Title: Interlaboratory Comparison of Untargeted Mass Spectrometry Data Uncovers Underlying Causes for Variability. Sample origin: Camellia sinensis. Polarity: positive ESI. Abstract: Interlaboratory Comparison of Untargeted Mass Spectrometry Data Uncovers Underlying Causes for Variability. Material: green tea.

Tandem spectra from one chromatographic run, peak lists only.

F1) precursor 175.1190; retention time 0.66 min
84.045(33)
97.994(33)
107.001(60)
107.996(8)
116.006(54)
129.104(18)
130.051(15)
134.957(15)
137.002(14)
158.082(100)

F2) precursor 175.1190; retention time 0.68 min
84.045(34)
97.995(43)
107.001(72)
116.005(58)
129.103(34)
130.052(17)
134.957(20)
137.002(25)
158.082(100)
159.082(14)

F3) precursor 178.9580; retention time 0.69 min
67.993(16)
84.961(18)
97.969(100)
97.994(36)
107.001(64)
116.007(66)
120.991(31)
134.957(62)
139.001(67)
141.959(52)

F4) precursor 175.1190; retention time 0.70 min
84.045(31)
129.103(24)
130.051(18)
130.087(4)
158.082(100)
158.118(4)
159.085(9)

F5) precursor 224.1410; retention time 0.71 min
79.055(8)
91.054(4)
93.070(30)
97.030(4)
119.050(4)
121.066(25)
148.956(4)
165.055(100)
166.058(12)

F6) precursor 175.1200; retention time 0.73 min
84.045(33)
129.103(23)
130.051(17)
130.087(4)
158.082(100)
158.118(4)
159.085(9)

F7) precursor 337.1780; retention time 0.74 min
158.082(61)
208.061(55)
238.071(24)
253.119(85)
254.122(13)
256.082(25)
283.128(15)
301.140(100)
302.143(16)
319.150(17)

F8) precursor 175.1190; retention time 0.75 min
84.045(33)
97.995(3)
107.001(7)
116.007(6)
129.103(24)
130.051(18)
130.086(4)
158.082(100)
159.086(10)

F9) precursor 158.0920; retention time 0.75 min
84.043(15)
85.029(34)
86.005(21)
97.995(54)
107.001(100)
108.000(15)
116.006(98)
117.005(16)
126.065(22)
130.087(64)

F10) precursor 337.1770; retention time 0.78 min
114.091(13)
158.083(67)
179.964(15)
208.061(50)
226.069(12)
238.070(18)
253.120(100)
256.081(25)
301.140(92)
319.150(24)

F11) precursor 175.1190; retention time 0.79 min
84.045(35)
97.995(8)
107.001(20)
116.007(19)
129.104(20)
130.051(19)
130.087(5)
134.958(9)
158.082(100)
159.084(10)

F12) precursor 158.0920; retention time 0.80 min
76.998(14)
85.029(15)
86.003(21)
97.969(17)
97.996(42)
107.000(100)
107.998(12)
116.007(68)
117.003(21)
130.088(25)

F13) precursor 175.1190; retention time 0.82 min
84.045(40)
97.995(9)
107.001(32)
116.006(36)
129.103(25)
130.052(16)
130.089(7)
134.958(9)
158.082(100)
159.084(12)

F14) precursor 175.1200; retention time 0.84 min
84.046(25)
96.962(9)
97.995(15)
107.001(32)
116.006(34)
117.937(10)
129.103(26)
130.051(16)
134.958(11)
158.082(100)

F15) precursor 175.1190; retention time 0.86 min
84.045(35)
96.962(14)
97.995(20)
107.000(37)
116.006(39)
129.104(28)
130.052(17)
134.958(19)
137.003(13)
158.082(100)

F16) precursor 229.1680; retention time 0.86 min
132.940(12)
134.953(7)
142.087(37)
150.951(100)
152.949(11)
158.082(11)
169.908(34)
170.082(7)
180.938(5)
210.957(6)

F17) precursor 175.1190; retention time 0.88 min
84.045(37)
96.962(24)
97.995(20)
107.000(42)
116.005(31)
117.936(16)
129.104(19)
130.051(14)
134.958(17)
158.083(100)

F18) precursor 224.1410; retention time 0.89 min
58.065(4)
79.057(6)
93.070(36)
97.968(10)
101.949(8)
121.065(31)
153.910(10)
156.982(4)
165.055(100)
166.058(8)

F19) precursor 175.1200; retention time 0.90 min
84.045(30)
96.961(25)
97.995(23)
107.002(62)
116.006(46)
117.935(17)
129.103(20)
130.051(16)
134.956(20)
158.082(100)

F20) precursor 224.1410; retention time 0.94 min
79.055(9)
93.070(30)
94.073(5)
97.963(5)
97.971(6)
121.066(25)
137.965(5)
153.913(5)
165.056(100)
166.060(9)

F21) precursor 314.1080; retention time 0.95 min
97.029(33)
136.063(100)
137.065(8)
164.058(4)
179.037(4)
296.082(8)

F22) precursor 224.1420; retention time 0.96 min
60.081(5)
79.054(6)
93.071(51)
121.065(39)
133.950(6)
153.909(11)
165.056(100)
166.055(6)
182.960(5)
183.916(7)

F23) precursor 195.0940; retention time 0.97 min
72.937(8)
113.964(20)
115.939(11)
118.925(46)
133.949(85)
134.956(30)
135.044(12)
136.933(20)
138.067(100)
139.069(11)

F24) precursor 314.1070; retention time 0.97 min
97.029(39)
136.063(100)
137.064(6)
143.017(4)
150.952(5)
153.019(14)
164.058(5)
165.021(4)
179.037(7)
296.081(7)

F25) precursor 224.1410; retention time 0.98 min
58.065(4)
79.055(5)
93.071(33)
97.967(5)
121.065(33)
141.958(5)
153.911(7)
165.055(100)
165.913(6)
166.060(7)

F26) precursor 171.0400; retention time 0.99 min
71.929(12)
89.940(82)
96.962(75)
109.028(22)
112.957(100)
127.040(19)
128.951(55)
130.968(93)
153.020(39)
158.082(26)

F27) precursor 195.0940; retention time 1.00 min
72.938(6)
113.964(16)
115.939(10)
118.926(40)
133.949(67)
134.956(25)
135.045(11)
136.932(13)
138.067(100)
139.071(7)

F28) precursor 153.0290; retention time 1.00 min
70.959(3)
72.938(53)
79.019(9)
107.000(3)
107.012(4)
111.969(6)
113.964(100)
114.967(6)
125.024(29)

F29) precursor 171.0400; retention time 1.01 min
89.941(100)
96.962(86)
109.028(45)
112.957(90)
125.024(34)
127.040(42)
128.952(61)
130.967(98)
153.019(65)
158.083(36)

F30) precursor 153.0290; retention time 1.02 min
72.938(48)
79.019(11)
97.028(4)
107.013(7)
111.969(6)
113.965(100)
114.966(8)
116.005(4)
125.024(31)
126.028(4)

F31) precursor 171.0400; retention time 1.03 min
89.940(90)
96.961(98)
107.013(19)
109.029(34)
112.957(97)
127.040(28)
128.951(60)
130.967(100)
153.019(49)
158.082(29)

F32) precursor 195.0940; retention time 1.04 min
72.937(9)
110.071(8)
113.965(15)
115.939(16)
118.925(42)
133.949(78)
134.955(32)
136.931(14)
138.067(100)
139.069(10)

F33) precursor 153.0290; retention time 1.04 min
72.938(50)
79.018(8)
111.971(4)
113.964(100)
114.965(5)
125.023(24)
143.036(3)

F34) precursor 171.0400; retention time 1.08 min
89.941(82)
96.961(73)
107.014(29)
109.029(60)
112.956(96)
127.041(46)
128.951(52)
130.968(100)
153.020(91)
158.081(26)

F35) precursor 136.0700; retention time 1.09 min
80.943(15)
86.006(8)
91.053(8)
96.962(40)
97.963(9)
97.992(24)
98.961(100)
98.987(40)
107.000(48)
116.007(25)

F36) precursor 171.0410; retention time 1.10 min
89.940(73)
96.961(60)
107.013(28)
109.029(46)
112.957(100)
125.023(25)
127.040(35)
128.951(49)
130.967(81)
153.019(85)

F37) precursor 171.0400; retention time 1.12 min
89.940(76)
96.962(67)
109.029(23)
112.957(100)
113.962(14)
127.040(20)
128.951(55)
130.967(96)
153.018(42)
158.081(18)

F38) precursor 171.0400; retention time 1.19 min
71.929(15)
72.937(7)
89.940(91)
96.962(70)
112.957(100)
113.962(10)
128.952(49)
130.967(86)
153.019(20)
158.081(17)

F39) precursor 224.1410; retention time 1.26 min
60.083(4)
79.054(6)
93.071(37)
97.969(11)
101.947(9)
119.049(5)
121.065(24)
165.055(100)
165.912(5)
166.059(6)

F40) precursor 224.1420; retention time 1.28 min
58.065(4)
79.055(6)
93.070(31)
94.073(4)
97.969(8)
113.965(4)
121.064(29)
141.960(7)
165.055(100)
166.058(9)

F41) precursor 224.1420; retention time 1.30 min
58.065(4)
79.056(5)
93.071(34)
97.966(6)
97.974(6)
101.952(5)
118.925(4)
121.066(41)
165.056(100)
166.061(13)

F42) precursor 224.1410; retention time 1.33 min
79.054(6)
91.056(4)
93.070(32)
94.074(4)
97.970(13)
101.950(4)
121.065(26)
141.960(6)
165.055(100)
166.059(12)

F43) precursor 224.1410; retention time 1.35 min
79.054(9)
93.070(32)
97.969(11)
101.951(5)
121.065(32)
122.069(4)
141.957(5)
163.040(4)
165.055(100)
166.060(10)

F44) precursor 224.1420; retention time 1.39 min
60.083(5)
79.055(13)
93.071(30)
97.969(20)
101.950(7)
119.051(5)
121.066(37)
122.070(5)
165.056(100)
166.058(11)

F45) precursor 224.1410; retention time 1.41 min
79.055(14)
93.070(37)
97.970(18)
101.951(10)
106.033(9)
119.050(10)
121.065(34)
165.055(100)
166.060(11)
179.032(14)

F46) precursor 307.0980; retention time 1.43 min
71.048(14)
113.058(11)
139.040(100)
140.046(13)
163.041(10)
200.909(9)
223.062(12)
230.916(93)
232.908(14)
249.872(55)

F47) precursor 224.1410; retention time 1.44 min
79.055(10)
93.071(32)
97.969(18)
101.950(11)
113.965(5)
121.065(33)
122.072(5)
141.958(8)
165.056(100)
166.060(14)

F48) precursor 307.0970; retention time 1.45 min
139.040(100)
140.043(9)
151.039(6)
156.031(6)
168.916(14)
181.050(11)
224.947(6)
230.917(53)
249.873(28)
292.117(5)

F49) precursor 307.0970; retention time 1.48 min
139.041(100)
140.042(13)
163.038(14)
169.050(8)
181.051(11)
200.907(7)
224.982(6)
230.917(40)
249.873(26)
251.993(7)

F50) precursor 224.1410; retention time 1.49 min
60.081(5)
79.054(5)
93.070(34)
97.969(12)
101.950(6)
119.049(5)
121.066(18)
141.960(6)
165.055(100)
166.059(10)

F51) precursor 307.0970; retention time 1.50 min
139.040(100)
140.043(12)
151.040(9)
163.039(10)
164.999(8)
181.049(12)
205.988(11)
230.917(12)
233.984(11)
251.996(45)

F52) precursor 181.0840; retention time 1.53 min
97.969(52)
108.056(13)
110.072(14)
135.068(21)
137.083(42)
138.067(55)
141.959(22)
163.038(13)
163.062(100)
164.063(9)

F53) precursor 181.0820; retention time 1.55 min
97.969(100)
98.962(9)
100.932(8)
113.966(8)
135.045(12)
137.085(11)
138.066(15)
141.959(35)
163.040(51)
163.064(21)

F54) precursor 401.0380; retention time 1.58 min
139.040(8)
158.080(7)
313.991(7)
317.978(10)
330.989(21)
331.995(7)
334.018(7)
359.993(100)
360.997(31)
362.014(6)

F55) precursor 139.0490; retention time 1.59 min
76.998(14)
86.004(10)
97.969(9)
98.961(71)
98.986(27)
100.957(12)
102.014(100)
111.044(20)
121.029(14)
121.973(9)

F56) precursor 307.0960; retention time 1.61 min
139.039(100)
140.044(11)
151.041(5)
163.039(15)
169.052(6)
181.049(10)
223.062(4)
230.905(4)
230.918(15)
249.872(7)

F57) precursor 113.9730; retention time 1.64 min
59.073(9)
63.023(6)
65.038(11)
72.937(90)
72.944(24)
88.025(7)
89.038(41)
90.048(43)
91.054(100)
98.982(16)

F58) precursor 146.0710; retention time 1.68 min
89.940(10)
91.055(22)
96.961(14)
103.957(5)
105.955(5)
112.956(10)
114.987(7)
118.067(100)
119.051(9)
119.071(6)

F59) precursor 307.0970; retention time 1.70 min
139.040(100)
140.044(14)
163.037(15)
181.050(10)
230.919(18)
233.045(9)
243.168(10)
249.040(12)
249.876(17)
254.879(11)

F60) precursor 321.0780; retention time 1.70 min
125.025(13)
139.040(100)
140.043(8)
151.040(13)
183.029(28)
229.049(11)
257.045(9)
275.055(24)
303.049(19)
305.065(10)

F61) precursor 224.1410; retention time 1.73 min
60.082(5)
79.055(5)
91.053(4)
93.071(38)
97.970(11)
101.952(5)
121.066(25)
141.960(5)
165.054(100)
166.056(17)

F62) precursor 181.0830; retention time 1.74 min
95.973(4)
97.969(57)
98.962(6)
98.972(3)
100.933(3)
113.964(6)
124.051(100)
125.054(6)
139.000(5)
141.959(23)

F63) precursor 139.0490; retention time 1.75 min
86.003(11)
97.971(16)
98.961(95)
98.984(55)
100.957(26)
102.015(100)
106.998(13)
111.045(20)
120.026(10)
121.976(10)

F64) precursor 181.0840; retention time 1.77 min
95.975(5)
96.056(7)
97.970(100)
98.962(10)
98.973(5)
100.933(6)
113.965(9)
124.051(100)
125.053(9)
141.959(41)

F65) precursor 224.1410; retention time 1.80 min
58.066(6)
79.055(5)
93.071(37)
97.969(13)
121.066(28)
141.961(7)
142.064(6)
165.056(100)
166.059(9)
170.057(13)

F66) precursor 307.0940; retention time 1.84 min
139.039(100)
140.045(11)
163.042(23)
181.055(13)
221.983(20)
230.915(27)
247.058(24)
249.039(13)
249.876(18)
265.977(21)

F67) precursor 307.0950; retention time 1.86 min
139.039(100)
140.042(13)
151.042(8)
163.042(20)
169.068(12)
181.051(20)
221.983(10)
230.920(17)
249.871(7)
307.099(16)

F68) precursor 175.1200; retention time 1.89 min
117.933(29)
121.068(32)
129.104(25)
131.052(37)
133.029(65)
134.956(44)
147.043(36)
149.060(73)
158.083(100)
159.045(67)

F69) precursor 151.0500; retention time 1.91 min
72.938(35)
77.038(8)
95.050(13)
113.964(60)
123.045(100)
124.049(10)
125.059(7)
133.029(58)
134.031(7)
135.045(9)

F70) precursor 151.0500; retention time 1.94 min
70.942(3)
70.958(4)
72.937(48)
105.032(3)
111.970(7)
113.964(100)
123.045(44)
124.047(5)
133.028(14)
135.046(3)

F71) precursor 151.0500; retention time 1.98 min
70.942(4)
72.938(45)
111.969(4)
111.985(3)
113.964(100)
123.046(7)

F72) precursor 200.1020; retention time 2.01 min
55.933(15)
72.937(20)
84.960(19)
96.961(100)
112.956(21)
116.962(17)
117.935(87)
140.953(61)
158.962(26)
160.988(21)

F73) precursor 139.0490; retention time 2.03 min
60.986(14)
65.039(15)
68.998(10)
98.962(84)
98.984(39)
100.957(25)
102.013(100)
111.044(36)
120.047(12)
121.028(31)

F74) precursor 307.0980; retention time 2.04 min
139.040(100)
140.043(10)
151.040(7)
163.039(10)
169.052(3)
181.051(10)

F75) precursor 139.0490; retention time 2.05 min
65.040(13)
80.975(8)
93.035(28)
98.962(65)
98.985(35)
100.957(29)
102.013(100)
108.963(11)
111.045(33)
121.031(18)

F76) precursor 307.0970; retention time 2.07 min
139.039(100)
140.042(9)
151.042(9)
163.040(11)
169.051(6)
181.051(11)
223.060(4)

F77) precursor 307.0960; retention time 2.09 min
112.077(16)
139.040(100)
140.044(11)
151.039(6)
163.039(6)
166.084(9)
181.051(10)
182.052(4)
214.074(5)
261.087(4)

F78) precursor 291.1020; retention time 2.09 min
123.045(43)
124.048(4)
139.040(100)
140.044(8)
147.045(17)
150.111(14)
151.039(3)
163.040(3)
165.056(22)
207.066(14)

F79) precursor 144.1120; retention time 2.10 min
71.050(16)
84.045(22)
84.081(31)
99.045(3)
112.077(100)
113.080(8)

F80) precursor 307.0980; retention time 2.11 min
112.077(10)
139.040(100)
140.043(12)
151.039(8)
163.040(9)
166.084(17)
181.051(9)
214.074(7)
233.044(6)
289.066(6)

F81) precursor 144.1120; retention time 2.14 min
71.050(20)
84.045(33)
84.081(33)
91.053(3)
99.045(5)
102.013(14)
103.956(5)
112.076(100)
113.078(7)
119.049(9)

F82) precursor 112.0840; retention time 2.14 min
72.936(20)
74.097(4)
84.045(100)
84.081(8)
85.038(5)
90.949(5)
91.005(9)
101.960(3)

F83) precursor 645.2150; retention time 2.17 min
153.020(5)
158.083(4)
175.109(54)
176.113(4)
195.088(100)
196.090(11)
301.070(5)
319.082(9)
471.091(8)
472.090(4)

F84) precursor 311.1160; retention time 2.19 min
139.039(9)
163.040(12)
194.080(100)
195.086(14)
214.063(10)
249.072(5)
250.015(6)
251.023(26)
251.997(15)
252.022(5)

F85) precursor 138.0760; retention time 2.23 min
69.046(14)
83.061(32)
98.961(39)
98.984(15)
100.957(11)
109.041(15)
110.073(100)
111.055(9)
122.024(7)
123.043(17)

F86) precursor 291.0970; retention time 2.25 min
91.057(24)
98.978(14)
123.047(40)
131.050(24)
139.041(100)
147.046(26)
163.036(14)
188.107(50)
203.069(16)
248.997(20)

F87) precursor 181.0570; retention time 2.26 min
95.975(6)
97.970(100)
98.961(12)
98.973(12)
100.040(12)
100.933(7)
100.956(6)
113.962(8)
141.959(35)
163.039(8)

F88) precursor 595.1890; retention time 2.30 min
409.093(26)
427.103(28)
433.112(33)
439.102(26)
457.113(100)
458.116(25)
475.124(29)
541.134(30)
559.145(35)
577.156(28)

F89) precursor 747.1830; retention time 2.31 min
127.039(36)
139.041(37)
179.035(36)
275.057(41)
287.054(91)
305.063(44)
317.067(44)
425.086(100)
443.100(61)
579.110(48)

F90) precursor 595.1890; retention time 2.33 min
313.071(47)
367.082(20)
379.082(20)
415.103(41)
433.113(100)
434.118(22)
457.113(57)
541.133(20)
559.146(21)
577.158(20)

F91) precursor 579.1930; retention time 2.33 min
313.070(25)
337.071(10)
367.080(12)
397.092(15)
415.103(32)
433.113(100)
434.116(23)
527.117(11)
545.130(11)
563.138(10)

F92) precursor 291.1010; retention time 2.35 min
123.045(42)
124.048(4)
139.040(100)
140.044(9)
147.045(18)
151.039(4)
165.055(19)
207.065(14)
231.066(4)
249.074(3)

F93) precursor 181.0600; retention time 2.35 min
84.959(4)
95.974(6)
97.969(100)
98.962(16)
99.969(3)
100.933(8)
113.964(6)
141.959(46)
163.040(4)

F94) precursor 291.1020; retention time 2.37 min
123.045(44)
124.048(4)
139.040(100)
139.075(5)
140.043(8)
147.045(16)
165.056(21)
207.066(15)

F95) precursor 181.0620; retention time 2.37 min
97.969(100)
98.962(16)
100.933(7)
135.046(8)
139.040(30)
140.042(9)
141.960(37)
153.055(12)
163.039(8)
181.064(19)

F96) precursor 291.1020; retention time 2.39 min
123.045(45)
124.048(4)
139.040(100)
140.043(10)
147.045(16)
151.040(3)
165.055(20)
207.066(15)

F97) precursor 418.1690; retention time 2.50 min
139.041(4)
205.050(15)
250.108(100)
251.111(16)
262.108(13)
274.107(4)
327.087(8)
355.081(5)
400.139(18)
401.142(5)

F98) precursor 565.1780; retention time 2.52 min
379.082(29)
409.092(71)
427.102(100)
428.106(27)
481.113(38)
499.124(38)
511.124(76)
512.127(23)
529.134(61)
547.145(45)

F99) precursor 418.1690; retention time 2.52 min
139.040(3)
205.050(16)
250.108(100)
251.110(16)
262.107(12)
274.106(4)
327.085(8)
355.081(4)
400.140(15)
401.143(3)

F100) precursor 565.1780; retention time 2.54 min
379.081(24)
409.092(64)
427.102(100)
428.106(25)
481.112(32)
499.123(30)
511.123(69)
512.126(20)
529.134(52)
547.144(34)

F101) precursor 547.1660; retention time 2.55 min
379.082(41)
409.093(57)
427.103(74)
428.107(32)
481.115(70)
499.114(40)
511.124(100)
512.124(36)
529.134(76)
530.137(29)

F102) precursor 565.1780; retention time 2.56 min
379.082(39)
409.092(85)
427.103(100)
445.112(36)
457.111(37)
481.113(48)
499.124(49)
511.123(90)
529.134(73)
547.143(58)

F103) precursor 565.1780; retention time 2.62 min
397.092(77)
409.094(57)
427.104(69)
445.113(67)
457.113(82)
469.113(91)
481.113(53)
511.125(87)
529.133(100)
547.144(85)

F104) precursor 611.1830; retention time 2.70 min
153.020(12)
175.108(24)
250.109(9)
303.050(100)
304.051(9)
304.069(8)
317.068(16)
425.083(8)
449.108(7)
519.024(8)

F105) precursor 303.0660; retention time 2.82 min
111.008(4)
139.040(8)
153.019(40)
153.054(4)
161.024(5)
177.055(6)
179.035(100)
180.037(10)
203.034(12)
287.056(24)

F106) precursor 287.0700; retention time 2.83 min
123.045(23)
135.047(28)
139.040(100)
147.046(10)
151.041(14)
163.040(19)
205.051(11)
206.938(14)
208.977(43)
247.059(22)

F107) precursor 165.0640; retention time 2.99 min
83.930(11)
84.960(39)
94.969(7)
108.965(5)
113.964(11)
124.956(100)
125.956(21)
126.042(5)
126.955(13)
142.968(8)

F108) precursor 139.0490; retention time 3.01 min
65.038(13)
80.974(9)
97.974(11)
98.961(90)
98.984(65)
100.957(25)
102.013(100)
111.045(29)
121.030(54)
121.973(9)

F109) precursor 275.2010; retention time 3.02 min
128.120(16)
129.104(33)
131.050(33)
139.039(71)
193.930(18)
201.138(52)
202.123(100)
219.150(33)
244.145(36)
258.160(41)

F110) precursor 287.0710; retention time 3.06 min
123.045(16)
139.040(100)
147.043(7)
153.020(11)
163.041(20)
205.049(19)
231.061(8)
249.048(7)
271.060(11)
273.070(7)

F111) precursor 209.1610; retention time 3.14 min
95.049(55)
96.962(39)
128.952(60)
135.115(41)
151.071(36)
152.905(32)
153.091(31)
165.127(100)
169.906(53)
177.166(41)

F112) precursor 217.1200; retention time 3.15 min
83.049(10)
89.060(4)
101.061(10)
111.045(50)
127.076(5)
155.071(100)
156.075(8)
173.082(68)
174.085(6)
199.097(8)

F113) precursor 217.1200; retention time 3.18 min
83.049(4)
101.060(5)
111.045(27)
136.931(5)
155.071(49)
156.073(6)
173.082(38)
175.077(4)
177.091(100)
199.094(4)

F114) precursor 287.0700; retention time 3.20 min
123.042(30)
139.039(100)
153.019(22)
161.061(26)
163.038(39)
163.076(47)
165.054(23)
206.938(20)
227.106(54)
255.103(44)

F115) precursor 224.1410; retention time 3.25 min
79.055(8)
93.071(29)
97.969(21)
101.950(8)
109.030(5)
121.064(27)
126.034(5)
141.959(9)
165.055(100)
166.061(9)

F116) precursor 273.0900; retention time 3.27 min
107.050(19)
123.045(100)
139.040(64)
147.043(34)
153.020(51)
158.085(17)
175.110(23)
175.922(20)
193.931(53)
195.938(15)

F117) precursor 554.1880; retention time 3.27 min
205.049(8)
250.107(100)
251.110(16)
262.109(16)
384.144(14)

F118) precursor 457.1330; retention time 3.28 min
123.045(93)
124.048(5)
139.040(100)
140.042(7)
151.040(21)
153.020(6)
167.035(36)
168.037(3)
273.078(14)
